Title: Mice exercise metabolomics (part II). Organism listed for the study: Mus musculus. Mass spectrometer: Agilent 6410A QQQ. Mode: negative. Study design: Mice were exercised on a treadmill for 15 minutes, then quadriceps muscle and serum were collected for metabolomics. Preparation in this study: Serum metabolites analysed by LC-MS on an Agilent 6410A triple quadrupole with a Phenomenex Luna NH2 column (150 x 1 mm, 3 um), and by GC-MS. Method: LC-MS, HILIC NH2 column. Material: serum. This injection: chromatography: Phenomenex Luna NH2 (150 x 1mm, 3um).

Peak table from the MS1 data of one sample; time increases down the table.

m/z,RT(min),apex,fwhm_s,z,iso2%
262.065,8.50,8.1e2,10,-,-
332.918,8.52,8.0e2,33,-,-
317.082,8.52,7.6e2,8,-,-
327.028,8.53,8.5e2,8,-,-
694.956,8.53,8.3e2,24,-,-
162.840,8.55,1.2e3,71,-,-
334.146,8.55,8.3e2,10,-,-
288.910,8.57,2.0e3,19,-,-
227.204,8.57,1.2e3,6,-,-
199.172,8.57,1.1e3,113,-,-
170.834,8.57,1.0e3,47,-,-
347.090,8.57,9.1e2,30,-,-
356.998,8.57,7.4e2,26,-,-
199.806,8.58,1.3e3,66,-,-
487.293,8.58,9.0e2,12,-,-
174.954,8.58,8.4e2,7,-,-
130.993,8.60,1.3e3,9,-,-
330.080,8.60,1.1e3,11,-,-
284.269,8.60,1.1e3,70,-,-
261.130,8.60,9.7e2,10,-,-
262.060,8.62,9.0e2,16,-,-
225.078,8.62,8.9e2,11,-,-
286.104,8.62,8.1e2,20,-,-
365.029,8.62,7.7e2,8,-,-
135.974,8.62,7.7e2,8,-,-
227.202,8.63,1.5e3,9,-,-
330.085,8.63,1.1e3,6,-,-
209.069,8.63,1.1e3,23,-,-
326.028,8.63,1.1e3,8,-,-
880.022,8.63,1.1e3,79,-,-
241.217,8.63,9.6e2,25,-,-
250.041,8.65,1.2e3,27,-,-
336.900,8.65,1.0e3,12,-,-
327.018,8.65,9.6e2,9,-,-
141.018,8.67,2.0e3,52,-,-
344.980,8.67,7.5e2,16,-,-
159.845,8.68,8.0e2,52,-,-
195.033,8.70,8.2e2,16,-,-
855.980,8.72,7.6e2,72,-,-
194.918,8.77,1.4e3,7,-,-
280.992,8.77,1.2e3,7,-,-
487.298,8.77,1.0e3,20,-,-
121.039,8.77,9.3e2,4,-,-
234.931,8.77,8.7e2,8,-,-
119.029,8.78,1.7e3,4,-,-
288.920,8.78,1.7e3,4,-,-
129.102,8.78,8.6e2,4,-,-
417.081,8.82,2.2e3,7,-,-
327.027,8.85,9.8e2,7,-,-
341.038,8.85,8.0e2,7,-,-
121.031,8.87,1.2e3,69,-,-
1031.977,8.87,8.0e2,46,-,-
225.082,8.92,8.8e2,11,-,-
275.108,8.92,8.6e2,22,-,-
330.086,8.93,9.4e2,9,-,-
276.050,8.95,1.1e3,8,-,-
241.218,8.95,1.0e3,83,-,-
284.270,8.95,9.9e2,27,-,-
494.972,8.95,7.6e2,22,-,-
208.073,8.97,2.1e3,101,-,-
143.109,8.97,2.0e3,55,-,-
417.074,8.97,1.9e3,42,-,-
327.021,8.98,1.1e3,7,-,-
199.170,8.98,1.0e3,29,-,-
263.059,9.00,2.1e3,15,1,-
256.238,9.00,1.6e3,36,-,-
209.068,9.00,1.1e3,5,-,-
336.901,9.00,9.8e2,20,-,-
271.085,9.02,1.2e3,4,-,-
694.951,9.02,8.4e2,6,-,-
261.133,9.03,1.0e3,21,-,-
173.959,9.03,8.2e2,18,-,-
234.925,9.07,1.1e3,33,-,-
225.081,9.07,7.9e2,8,-,-
365.031,9.07,7.9e2,18,-,-
288.911,9.08,2.0e3,26,-,-
230.989,9.10,1.5e3,23,-,-
271.088,9.10,1.2e3,25,-,-
195.034,9.12,9.4e2,21,-,-
225.084,9.13,9.0e2,8,-,-
1040.039,9.15,1.8e3,148,1,-
250.984,9.15,1.1e3,22,-,-
211.067,9.15,9.8e2,24,-,-
287.916,9.15,8.7e2,15,-,-
418.075,9.15,7.5e2,17,-,-
326.026,9.17,9.7e2,7,-,-
209.067,9.17,9.4e2,6,-,-
185.153,9.17,8.8e2,16,-,-
130.994,9.18,1.7e3,95,-,-
444.977,9.18,8.5e2,14,-,-
174.957,9.20,9.5e2,73,-,-
280.988,9.23,1.0e3,9,-,-
253.004,9.25,8.7e2,23,-,-
341.033,9.28,7.8e2,12,-,-
339.035,9.30,2.0e3,55,-,-
380.978,9.30,7.8e2,25,-,-
195.036,9.32,1.2e3,4,-,-
234.922,9.32,7.4e2,14,-,-
330.081,9.35,1.4e3,37,-,-
316.064,9.35,1.3e3,40,-,-
